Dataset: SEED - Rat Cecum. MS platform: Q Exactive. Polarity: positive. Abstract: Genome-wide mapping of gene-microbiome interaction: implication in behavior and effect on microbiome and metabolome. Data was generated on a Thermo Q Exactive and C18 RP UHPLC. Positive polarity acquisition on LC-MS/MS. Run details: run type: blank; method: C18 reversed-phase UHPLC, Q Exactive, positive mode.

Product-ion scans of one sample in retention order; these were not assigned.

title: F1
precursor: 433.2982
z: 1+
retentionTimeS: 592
x: [229.0014, 214.9855, 433.2975, 213.0069, 247.0119, 232.9960, 267.0903, 283.0843, 281.1053, 197.0119, 248.9916, 198.9906, 230.9810, 297.0995, 230.0020, 299.0812, 156.9458, 236.8983, 141.1680, 67.0165]
RelativeIntensity: [100, 47, 38, 23, 22, 21, 17, 14, 13, 11, 11, 11, 6, 6, 5, 4, 3, 3, 3, 2]

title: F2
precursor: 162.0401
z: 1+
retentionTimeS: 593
x: [155.0189, 153.0033, 160.0977, 144.0732]
RelativeIntensity: [100, 86, 16, 15]

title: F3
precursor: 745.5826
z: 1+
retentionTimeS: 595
x: [254.9623, 240.9832, 254.9980, 325.0759, 256.9785, 268.9782, 270.9940, 339.0934, 272.9731, 274.9873, 283.8741, 289.0067, 323.0618, 121.9077, 206.0076]
RelativeIntensity: [100, 63, 48, 40, 38, 36, 26, 25, 24, 8, 6, 6, 6, 5, 5]

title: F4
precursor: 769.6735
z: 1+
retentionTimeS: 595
x: [229.0014, 214.9858, 213.0067, 247.0114, 197.0118, 198.9919, 232.9967, 230.9812, 248.9912, 401.8482, 469.4927, 125.0151, 90.9683, 53.9619]
RelativeIntensity: [100, 62, 31, 25, 10, 9, 7, 7, 7, 6, 5, 5, 4, 4]

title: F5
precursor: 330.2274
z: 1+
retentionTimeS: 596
x: [171.0139, 239.1129, 307.2127, 153.0041, 155.0195, 223.1191, 221.1018, 172.0138, 233.1143, 242.7310, 114.0587, 125.0112, 83.9345, 82.0535]
RelativeIntensity: [100, 29, 17, 17, 14, 12, 4, 3, 3, 3, 3, 3, 3, 2]

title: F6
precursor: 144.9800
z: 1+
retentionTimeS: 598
x: [121.9661, 62.9294, 103.9555, 144.9818]
RelativeIntensity: [100, 18, 12, 4]

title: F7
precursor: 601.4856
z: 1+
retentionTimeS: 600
x: [229.0014, 214.9853, 213.0068, 247.0114, 601.4827, 197.0117, 232.9966, 230.9802, 230.0026, 198.9906, 248.9922, 297.1005, 229.0233, 267.0907, 283.0851, 281.1046, 299.0774, 402.8154, 215.9860, 92.9043, 307.9072, 171.0003]
RelativeIntensity: [100, 48, 23, 18, 15, 13, 12, 11, 10, 10, 8, 8, 4, 4, 3, 3, 2, 2, 2, 2, 2, 2]

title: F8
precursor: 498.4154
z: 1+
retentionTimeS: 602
x: [171.0138, 155.0188, 153.0035, 239.1128, 391.3051, 475.3984, 172.0144, 223.1190, 137.0086, 62.9319, 267.1060, 92.9453, 82.9561]
RelativeIntensity: [100, 18, 17, 14, 7, 7, 3, 3, 2, 2, 2, 1, 1]

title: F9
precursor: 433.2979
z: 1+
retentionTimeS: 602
x: [229.0013, 214.9859, 213.0062, 433.3003, 197.0123, 247.0128, 232.9975, 281.1067, 267.0893, 230.0008, 230.9808, 299.0790, 198.9915, 283.0873, 190.9063, 430.8519, 297.1024, 173.8018, 131.9001, 61.0084, 130.0087, 106.9088]
RelativeIntensity: [100, 49, 28, 23, 22, 21, 21, 19, 13, 8, 8, 8, 7, 6, 5, 4, 4, 4, 3, 3, 3, 3]

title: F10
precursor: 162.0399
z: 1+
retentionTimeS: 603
x: [155.0189, 153.0039, 87.2563, 95.5699, 152.4335, 70.3141, 69.3800, 50.5365]
RelativeIntensity: [100, 94, 65, 60, 57, 54, 48, 45]

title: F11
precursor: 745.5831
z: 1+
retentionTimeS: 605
x: [254.9627, 240.9829, 254.9990, 268.9779, 256.9790, 325.0771, 270.9944, 339.0956, 274.9896, 423.1903, 272.9731, 339.0567, 289.0042, 409.1691, 480.5009, 655.7095, 102.0335, 54.9939]
RelativeIntensity: [100, 81, 74, 52, 38, 38, 28, 27, 25, 9, 9, 8, 8, 7, 6, 6, 6, 5]

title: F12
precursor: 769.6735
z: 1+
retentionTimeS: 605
x: [229.0015, 214.9855, 213.0075, 247.0126, 198.9918, 197.0117, 232.9965, 98.9288, 77.0975]
RelativeIntensity: [100, 43, 28, 18, 11, 10, 9, 4, 4]
